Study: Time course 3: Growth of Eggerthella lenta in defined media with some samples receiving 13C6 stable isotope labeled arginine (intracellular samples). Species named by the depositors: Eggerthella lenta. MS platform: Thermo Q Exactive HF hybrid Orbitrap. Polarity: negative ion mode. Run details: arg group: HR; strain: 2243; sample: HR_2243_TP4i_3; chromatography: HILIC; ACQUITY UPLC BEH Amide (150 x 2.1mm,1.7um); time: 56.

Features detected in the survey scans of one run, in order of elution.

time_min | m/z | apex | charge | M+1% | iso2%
3.75 | 199.942 | 1.8e4 | - | - | -
3.75 | 174.978 | 1.7e4 | - | - | -
3.75 | 288.966 | 1.7e4 | - | - | -
3.75 | 257.028 | 1.6e4 | - | - | -
3.75 | 235.933 | 1.4e4 | - | - | -
3.77 | 201.997 | 6.3e4 | - | - | -
3.77 | 282.841 | 4.1e4 | - | - | -
3.77 | 241.885 | 4.0e4 | - | - | -
3.77 | 261.893 | 4.0e4 | - | - | -
3.77 | 208.912 | 2.8e4 | - | - | -
3.77 | 243.881 | 2.3e4 | - | - | -
3.77 | 260.970 | 2.1e4 | - | - | -
3.77 | 235.920 | 1.9e4 | - | - | -
3.78 | 117.044 | 4.7e4 | - | - | -
3.78 | 277.861 | 3.0e4 | - | - | -
3.79 | 284.932 | 2.0e4 | - | - | -
3.81 | 90.028 | 6.1e4 | - | - | -
3.81 | 253.827 | 1.9e4 | - | - | -
3.82 | 174.097 | 2.5e4 | - | - | -
3.83 | 118.051 | 1.3e5 | - | - | -
3.83 | 143.035 | 9.5e4 | - | - | -
3.83 | 317.831 | 5.8e4 | - | - | -
3.83 | 176.039 | 5.1e4 | - | - | -
3.83 | 61.980 | 3.9e4 | - | - | -
3.83 | 89.009 | 3.3e4 | - | - | -
3.83 | 161.026 | 3.2e4 | - | - | -
3.83 | 299.866 | 2.7e4 | - | - | -
3.83 | 99.045 | 2.6e4 | - | - | -
3.83 | 237.931 | 1.9e4 | - | - | -
3.83 | 231.866 | 1.6e4 | - | - | -
3.84 | 191.855 | 1.3e5 | - | - | -
3.84 | 185.866 | 8.9e4 | - | - | -
3.84 | 197.808 | 8.7e4 | - | - | -
3.84 | 284.838 | 3.1e4 | - | - | -
3.84 | 222.830 | 2.5e4 | - | - | -
3.84 | 258.819 | 2.4e4 | - | - | -
3.84 | 114.024 | 2.4e4 | - | - | -
3.84 | 214.821 | 1.6e4 | - | - | -
3.86 | 167.837 | 1.9e4 | - | - | -
3.86 | 117.919 | 1.8e4 | - | - | -
3.88 | 91.007 | 2.6e4 | - | - | -
3.89 | 68.996 | 1.8e5 | - | - | -
3.89 | 188.949 | 1.3e5 | - | - | -
3.89 | 96.960 | 8.3e4 | - | - | -
3.89 | 219.846 | 5.8e4 | - | - | -
3.89 | 116.025 | 4.7e4 | - | - | -
3.89 | 157.012 | 4.7e4 | - | - | -
3.89 | 89.040 | 3.5e4 | - | - | -
3.89 | 61.997 | 3.5e4 | - | - | -
3.89 | 146.983 | 1.9e4 | - | - | -
3.89 | 169.834 | 1.8e4 | - | - | -
3.89 | 201.958 | 1.4e4 | - | - | -
3.89 | 117.022 | 1.4e4 | - | - | -
3.90 | 100.934 | 2.1e5 | - | - | -
3.90 | 315.834 | 7.8e4 | - | - | -
3.90 | 91.020 | 4.6e4 | - | - | -
3.90 | 265.148 | 2.9e4 | - | - | -
3.90 | 190.950 | 2.2e4 | - | - | -
3.90 | 256.822 | 2.2e4 | - | - | -
3.90 | 268.935 | 2.1e4 | - | - | -
3.90 | 256.937 | 2.1e4 | - | - | -
3.90 | 180.918 | 2.0e4 | - | - | -
3.90 | 194.856 | 1.6e4 | - | - | -
3.90 | 201.038 | 1.5e4 | - | - | -
3.90 | 187.910 | 1.4e4 | - | - | -
3.92 | 90.987 | 3.5e4 | - | - | -
3.92 | 354.032 | 1.5e4 | - | - | -
3.93 | 270.936 | 1.4e4 | - | - | -
3.95 | 100.934 | 1.9e5 | - | - | -
3.95 | 178.920 | 5.4e4 | - | - | -
3.95 | 144.959 | 3.5e4 | - | - | -
3.95 | 205.940 | 2.6e4 | - | - | -
3.95 | 91.000 | 1.7e4 | - | - | -
3.97 | 188.862 | 3.9e4 | - | - | -
3.97 | 91.006 | 3.8e4 | - | - | -
3.97 | 89.027 | 2.2e4 | - | - | -
3.97 | 273.901 | 1.7e4 | - | - | -
3.97 | 357.881 | 1.7e4 | - | - | -
3.97 | 186.864 | 1.6e4 | - | - | -
3.98 | 89.009 | 3.5e4 | - | - | -
3.98 | 241.916 | 2.4e4 | - | - | -
3.99 | 171.947 | 1.7e5 | - | - | -
3.99 | 99.926 | 5.2e4 | - | - | -
3.99 | 174.002 | 4.2e4 | - | - | -
3.99 | 221.843 | 3.8e4 | - | - | -
3.99 | 229.952 | 3.3e4 | - | - | -
3.99 | 297.869 | 2.9e4 | - | - | -
3.99 | 172.947 | 2.1e4 | - | - | -
3.99 | 327.860 | 1.9e4 | - | - | -
3.99 | 233.947 | 1.6e4 | - | - | -
3.99 | 339.200 | 1.6e4 | - | - | -
3.99 | 187.814 | 1.5e4 | - | - | -
4.00 | 213.889 | 4.5e4 | - | - | -
4.00 | 325.185 | 3.5e4 | - | - | -
4.00 | 311.169 | 2.6e4 | - | - | -
4.00 | 243.968 | 1.9e4 | - | - | -
4.00 | 212.129 | 1.6e4 | - | - | -
4.00 | 127.870 | 1.6e4 | - | - | -
4.02 | 333.839 | 2.0e4 | - | - | -
4.03 | 185.948 | 1.5e4 | - | - | -
4.03 | 321.904 | 1.5e4 | - | - | -
4.04 | 100.934 | 2.0e5 | - | - | -
4.04 | 164.836 | 1.1e5 | - | - | -
4.04 | 259.816 | 1.0e5 | - | - | -
4.04 | 299.919 | 9.9e4 | 1 | 15 | -
4.04 | 197.963 | 5.3e4 | - | - | -
4.04 | 215.886 | 2.9e4 | - | - | -
4.04 | 217.866 | 2.5e4 | - | - | -
4.04 | 140.035 | 2.5e4 | - | - | -
4.04 | 263.890 | 2.5e4 | - | - | -
4.04 | 267.874 | 2.3e4 | - | - | -
4.06 | 265.877 | 6.3e4 | - | - | -
4.06 | 160.044 | 4.5e4 | - | - | -
4.06 | 238.858 | 2.6e4 | - | - | -
4.06 | 125.873 | 2.4e4 | - | - | -
4.06 | 240.856 | 2.1e4 | - | - | -
4.06 | 187.909 | 1.7e4 | - | - | -
4.06 | 231.995 | 1.5e4 | - | - | -
4.07 | 199.805 | 4.1e4 | - | - | -
4.07 | 90.989 | 3.7e4 | - | - | -
4.08 | 113.008 | 4.7e4 | - | - | -
4.08 | 325.862 | 4.0e4 | - | - | -
4.08 | 142.982 | 1.6e4 | - | - | -
4.08 | 297.153 | 1.4e4 | - | - | -
4.09 | 176.817 | 1.1e5 | - | - | -
4.09 | 180.813 | 8.2e4 | - | - | -
4.09 | 112.981 | 2.1e4 | - | - | -
4.09 | 182.811 | 2.0e4 | - | - | -
4.11 | 343.817 | 1.7e4 | - | - | -
4.12 | 241.758 | 8.4e4 | - | - | -
4.12 | 243.755 | 5.7e4 | - | - | -
4.12 | 239.761 | 5.5e4 | - | - | -
4.12 | 259.732 | 2.3e4 | - | - | -
4.12 | 234.809 | 1.8e4 | - | - | -
4.12 | 257.734 | 1.8e4 | - | - | -
4.12 | 282.808 | 1.8e4 | - | - | -
4.12 | 202.796 | 1.6e4 | - | - | -
4.12 | 144.854 | 1.4e4 | - | - | -
4.13 | 299.772 | 1.7e5 | - | - | -
4.13 | 361.781 | 3.9e4 | - | - | -
4.14 | 163.897 | 6.2e4 | - | - | -
4.14 | 251.787 | 4.4e4 | - | - | -
4.14 | 359.783 | 4.3e4 | - | - | -
4.14 | 249.789 | 3.9e4 | - | - | -
4.14 | 312.727 | 2.6e4 | - | - | -
4.14 | 284.806 | 2.1e4 | - | - | -
4.14 | 245.752 | 1.9e4 | - | - | -
4.16 | 303.681 | 8.5e4 | - | - | -
4.16 | 311.798 | 6.3e4 | - | - | -
4.16 | 165.894 | 6.3e4 | - | - | -
4.16 | 309.801 | 5.7e4 | - | - | -
4.16 | 257.839 | 4.3e4 | - | - | -
4.16 | 326.758 | 2.3e4 | - | - | -
4.16 | 222.870 | 2.1e4 | - | - | -
4.16 | 319.829 | 1.8e4 | - | - | -
4.17 | 289.703 | 9.2e4 | - | - | -
4.17 | 405.731 | 7.1e4 | - | - | -
4.17 | 301.683 | 7.0e4 | - | - | -
4.17 | 346.719 | 5.0e4 | - | - | -
4.17 | 305.679 | 4.3e4 | - | - | -
4.17 | 100.961 | 2.7e4 | - | - | -
4.17 | 341.726 | 2.5e4 | - | - | -
4.17 | 253.784 | 2.5e4 | - | - | -
4.17 | 164.093 | 1.8e4 | - | - | -
4.18 | 259.837 | 5.7e4 | - | - | -
4.18 | 351.790 | 4.0e4 | - | - | -
4.18 | 246.746 | 3.2e4 | - | - | -
4.18 | 180.842 | 2.5e4 | - | - | -
4.18 | 269.738 | 2.3e4 | - | - | -
4.18 | 372.738 | 2.1e4 | - | - | -
4.18 | 354.679 | 1.6e4 | - | - | -
4.18 | 268.851 | 1.5e4 | - | - | -
4.19 | 328.756 | 3.5e4 | - | - | -
4.19 | 358.675 | 3.0e4 | - | - | -
4.19 | 313.687 | 2.7e4 | - | - | -
4.19 | 230.005 | 2.4e4 | - | - | -
4.19 | 304.794 | 2.1e4 | - | - | -
4.19 | 212.020 | 2.0e4 | - | - | -
4.19 | 314.725 | 1.8e4 | - | - | -
4.19 | 214.780 | 1.4e4 | - | - | -
4.20 | 150.079 | 1.9e5 | - | - | -
4.20 | 106.069 | 1.7e5 | - | - | -
4.20 | 254.734 | 1.7e5 | - | - | -
4.20 | 226.847 | 1.3e5 | - | - | -
4.20 | 224.849 | 1.3e5 | - | - | -
4.20 | 335.651 | 1.0e5 | - | - | -
4.20 | 303.786 | 9.6e4 | - | - | -
4.20 | 184.823 | 8.2e4 | - | - | -
4.20 | 80.903 | 6.9e4 | - | - | -
4.20 | 205.901 | 6.7e4 | - | - | -
4.20 | 357.746 | 6.2e4 | - | - | -
4.20 | 301.788 | 6.1e4 | - | - | -
4.20 | 343.682 | 6.1e4 | - | - | -
4.20 | 329.191 | 5.8e4 | - | - | -
4.20 | 149.075 | 4.6e4 | - | - | -
4.20 | 433.714 | 4.5e4 | - | - | -
4.20 | 403.733 | 4.3e4 | - | - | -
4.20 | 145.051 | 3.7e4 | - | - | -
4.20 | 146.906 | 3.7e4 | - | - | -
4.20 | 148.904 | 3.7e4 | - | - | -
4.20 | 383.788 | 3.0e4 | - | - | -
4.20 | 232.003 | 2.9e4 | - | - | -
4.20 | 207.899 | 2.9e4 | - | - | -
4.20 | 369.614 | 2.9e4 | - | - | -
4.20 | 263.813 | 2.6e4 | - | - | -
4.20 | 429.718 | 2.3e4 | - | - | -
4.20 | 296.591 | 2.2e4 | - | - | -
4.20 | 277.184 | 2.2e4 | - | - | -
4.20 | 330.753 | 2.2e4 | - | - | -
4.20 | 353.788 | 2.1e4 | - | - | -
4.20 | 186.114 | 2.0e4 | - | - | -
4.20 | 277.675 | 2.0e4 | - | - | -
4.20 | 370.740 | 1.7e4 | - | - | -
4.20 | 308.687 | 1.7e4 | - | - | -
4.20 | 283.752 | 1.6e4 | - | - | -
4.20 | 74.173 | 1.5e4 | - | - | -
4.22 | 355.748 | 1.6e5 | - | - | -
4.22 | 305.766 | 1.5e5 | - | - | -
4.22 | 303.767 | 1.5e5 | - | - | -
4.22 | 126.922 | 1.5e5 | - | - | -
4.22 | 182.825 | 1.4e5 | - | - | -
4.22 | 297.734 | 1.2e5 | - | - | -
4.22 | 258.770 | 7.4e4 | - | - | -
4.22 | 177.870 | 6.8e4 | - | - | -
4.22 | 262.766 | 6.3e4 | - | - | -
4.22 | 305.784 | 4.6e4 | - | - | -
4.22 | 269.847 | 4.6e4 | - | - | -
4.22 | 271.845 | 4.6e4 | - | - | -
4.22 | 290.695 | 4.6e4 | 2 | 37 | -
4.22 | 383.713 | 4.0e4 | - | - | -
4.22 | 180.859 | 4.0e4 | - | - | -
4.22 | 231.765 | 3.7e4 | - | - | -
4.22 | 299.732 | 2.9e4 | - | - | -
4.22 | 265.793 | 2.8e4 | - | - | -
4.22 | 198.799 | 2.5e4 | - | - | -
4.22 | 296.595 | 2.4e4 | - | - | -
4.22 | 325.664 | 2.4e4 | - | - | -
4.22 | 74.172 | 2.3e4 | - | - | -
4.22 | 311.741 | 2.3e4 | - | - | -
4.22 | 271.735 | 2.2e4 | - | - | -
4.22 | 417.709 | 2.1e4 | - | - | -
4.22 | 385.676 | 2.0e4 | - | - | -
4.22 | 385.769 | 2.0e4 | - | - | -
4.22 | 89.010 | 2.0e4 | - | - | -
4.22 | 223.861 | 2.0e4 | - | - | -
4.22 | 435.711 | 2.0e4 | - | - | -
4.22 | 166.844 | 2.0e4 | - | - | -
4.22 | 168.842 | 1.9e4 | - | - | -
4.22 | 216.778 | 1.9e4 | - | - | -
4.22 | 221.863 | 1.9e4 | - | - | -
4.22 | 302.796 | 1.8e4 | - | - | -
4.22 | 73.674 | 1.5e4 | - | - | -
4.22 | 241.768 | 1.5e4 | - | - | -
4.22 | 69.441 | 1.5e4 | - | - | -
4.23 | 341.684 | 2.0e5 | - | - | -
4.23 | 295.737 | 2.0e5 | - | - | -
4.23 | 339.686 | 1.9e5 | - | - | -
4.23 | 260.768 | 1.3e5 | - | - | -
4.23 | 267.850 | 1.2e5 | - | - | -
4.23 | 265.852 | 1.1e5 | - | - | -
4.23 | 226.761 | 1.0e5 | - | - | -
4.23 | 180.827 | 8.6e4 | - | - | -
4.23 | 261.816 | 8.4e4 | - | - | -
4.23 | 293.739 | 8.2e4 | - | - | -
4.23 | 270.946 | 8.1e4 | - | - | -
4.23 | 307.763 | 7.8e4 | - | - | -
4.23 | 353.750 | 7.3e4 | - | - | -
4.23 | 158.845 | 7.1e4 | - | - | -
4.23 | 337.689 | 6.9e4 | - | - | -
4.23 | 431.716 | 5.6e4 | - | - | -
4.23 | 207.847 | 4.6e4 | - | - | -
4.23 | 209.845 | 4.0e4 | - | - | -
4.23 | 182.857 | 4.0e4 | - | - | -
4.23 | 281.755 | 3.9e4 | - | - | -
4.23 | 407.728 | 3.8e4 | - | - | -
4.23 | 315.685 | 3.8e4 | - | - | -
4.23 | 175.872 | 3.4e4 | - | - | -
4.23 | 178.844 | 3.2e4 | - | - | -
4.23 | 236.930 | 3.2e4 | - | - | -
4.23 | 385.711 | 3.1e4 | - | - | -
4.23 | 251.740 | 2.8e4 | - | - | -
4.23 | 203.903 | 2.7e4 | - | - | -
4.23 | 212.133 | 2.5e4 | - | - | -
4.23 | 307.745 | 2.5e4 | - | - | -
4.23 | 73.673 | 2.4e4 | - | - | -
4.23 | 243.766 | 2.4e4 | - | - | -
4.23 | 419.707 | 2.4e4 | - | - | -
4.23 | 310.751 | 2.1e4 | - | - | -
4.23 | 349.792 | 2.1e4 | - | - | -
4.23 | 93.902 | 2.0e4 | - | - | -
4.23 | 215.770 | 2.0e4 | - | - | -
4.23 | 321.827 | 1.9e4 | - | - | -
4.23 | 135.945 | 1.8e4 | - | - | -
4.23 | 253.737 | 1.8e4 | - | - | -
4.23 | 93.903 | 1.6e4 | - | - | -
4.23 | 421.706 | 1.6e4 | - | - | -
4.23 | 93.402 | 1.5e4 | - | - | -
4.23 | 300.772 | 1.4e4 | - | - | -
4.24 | 124.924 | 1.2e5 | - | - | -
4.24 | 272.944 | 7.0e4 | - | - | -
4.24 | 273.765 | 6.3e4 | - | - | -
4.24 | 309.742 | 3.8e4 | - | - | -
4.24 | 356.677 | 3.6e4 | - | - | -
4.24 | 179.867 | 3.4e4 | - | - | -
4.24 | 218.896 | 2.9e4 | - | - | -
4.24 | 263.795 | 2.7e4 | - | - | -
4.24 | 296.782 | 2.2e4 | - | - | -
4.24 | 170.929 | 2.0e4 | - | - | -
4.24 | 233.763 | 1.8e4 | - | - | -
4.24 | 168.931 | 1.7e4 | - | - | -
4.24 | 372.778 | 1.5e4 | - | - | -
4.24 | 310.729 | 1.5e4 | - | - | -
4.24 | 94.401 | 1.4e4 | - | - | -
4.25 | 91.020 | 4.6e4 | - | - | -
4.25 | 229.767 | 1.9e4 | - | - | -
4.25 | 89.041 | 1.9e4 | - | - | -
4.26 | 283.710 | 1.3e5 | - | - | -
4.26 | 385.786 | 2.8e4 | - | - | -
4.28 | 305.842 | 2.1e4 | - | - | -
4.28 | 69.440 | 1.9e4 | - | - | -
4.29 | 130.087 | 2.0e5 | - | - | -
4.29 | 241.839 | 7.3e4 | - | - | -
4.29 | 216.818 | 6.0e4 | - | - | -
4.29 | 187.815 | 3.6e4 | - | - | -
4.29 | 309.827 | 3.4e4 | - | - | -
4.29 | 262.827 | 3.3e4 | - | - | -
4.29 | 311.825 | 2.7e4 | - | - | -
4.29 | 212.837 | 2.5e4 | - | - | -
4.29 | 307.840 | 2.3e4 | - | - | -
4.29 | 343.817 | 1.9e4 | - | - | -
4.29 | 284.806 | 1.9e4 | - | - | -
4.29 | 218.815 | 1.8e4 | - | - | -
4.29 | 264.823 | 1.8e4 | - | - | -
4.29 | 268.777 | 1.6e4 | - | - | -
4.29 | 313.795 | 1.5e4 | - | - | -
4.29 | 143.913 | 1.5e4 | - | - | -
4.30 | 229.815 | 7.1e4 | - | - | -
4.30 | 243.837 | 6.3e4 | - | - | -
4.30 | 239.761 | 5.8e4 | - | - | -
4.30 | 214.821 | 5.7e4 | - | - | -
4.30 | 256.834 | 4.1e4 | - | - | -
4.30 | 185.817 | 3.9e4 | - | - | -
4.30 | 214.835 | 2.7e4 | - | - | -
4.30 | 305.013 | 2.4e4 | - | - | -
4.30 | 202.796 | 2.0e4 | - | - | -
4.30 | 251.060 | 1.7e4 | - | - | -
4.30 | 328.789 | 1.5e4 | - | - | -
4.30 | 363.778 | 1.4e4 | - | - | -
4.30 | 144.959 | 1.4e4 | - | - | -
4.31 | 210.784 | 2.4e4 | - | - | -
4.31 | 257.833 | 2.0e4 | - | - | -
4.31 | 226.996 | 2.0e4 | - | - | -
4.31 | 282.808 | 1.5e4 | - | - | -
4.32 | 144.854 | 1.9e4 | - | - | -
4.36 | 254.016 | 5.9e4 | - | - | -
4.36 | 140.986 | 5.8e4 | - | - | -
4.36 | 190.976 | 2.3e4 | - | - | -
4.36 | 197.808 | 2.3e4 | - | - | -
4.36 | 212.131 | 2.2e4 | - | - | -
4.36 | 217.866 | 1.9e4 | - | - | -
4.36 | 112.981 | 1.7e4 | - | - | -
4.36 | 89.040 | 1.6e4 | - | - | -
4.37 | 86.000 | 1.1e5 | - | - | -
4.37 | 447.135 | 4.4e4 | - | - | -
4.37 | 182.989 | 1.9e4 | - | - | -
4.37 | 243.932 | 1.6e4 | - | - | -
4.39 | 176.817 | 1.9e5 | - | - | -
4.39 | 195.811 | 2.2e4 | - | - | -
4.39 | 165.019 | 1.8e4 | - | - | -
4.39 | 187.908 | 1.5e4 | - | - | -
4.39 | 231.997 | 1.4e4 | - | - | -
4.40 | 180.813 | 1.5e5 | - | - | -
4.40 | 182.811 | 2.9e4 | - | - | -
4.40 | 298.943 | 1.5e4 | - | - | -
4.40 | 268.935 | 1.5e4 | - | - | -
4.41 | 200.039 | 2.0e4 | - | - | -
4.42 | 91.006 | 3.8e4 | - | - | -
4.44 | 294.897 | 1.8e4 | - | - | -
4.44 | 89.009 | 1.5e4 | - | - | -
4.46 | 100.946 | 1.5e4 | - | - | -
4.47 | 213.917 | 2.1e4 | - | - | -
4.47 | 237.931 | 1.6e4 | - | - | -
4.47 | 193.927 | 1.5e4 | - | - | -
4.48 | 257.819 | 8.8e4 | - | - | -
4.48 | 255.822 | 8.2e4 | - | - | -
4.48 | 192.900 | 2.4e4 | - | - | -
4.48 | 185.926 | 2.3e4 | - | - | -
4.48 | 124.891 | 2.2e4 | - | - | -
4.50 | 140.986 | 5.4e4 | - | - | -
4.50 | 136.099 | 1.9e4 | - | - | -
4.50 | 282.841 | 1.5e4 | - | - | -
4.51 | 68.996 | 2.1e5 | - | - | -
4.52 | 104.007 | 1.4e5 | - | - | -
4.52 | 146.971 | 2.2e4 | - | - | -
4.52 | 146.941 | 2.1e4 | - | - | -
4.52 | 244.897 | 1.8e4 | - | - | -
4.53 | 212.885 | 1.5e5 | - | - | -
4.53 | 116.072 | 1.1e5 | - | - | -
4.53 | 265.877 | 6.9e4 | - | - | -
4.53 | 202.929 | 3.7e4 | - | - | -
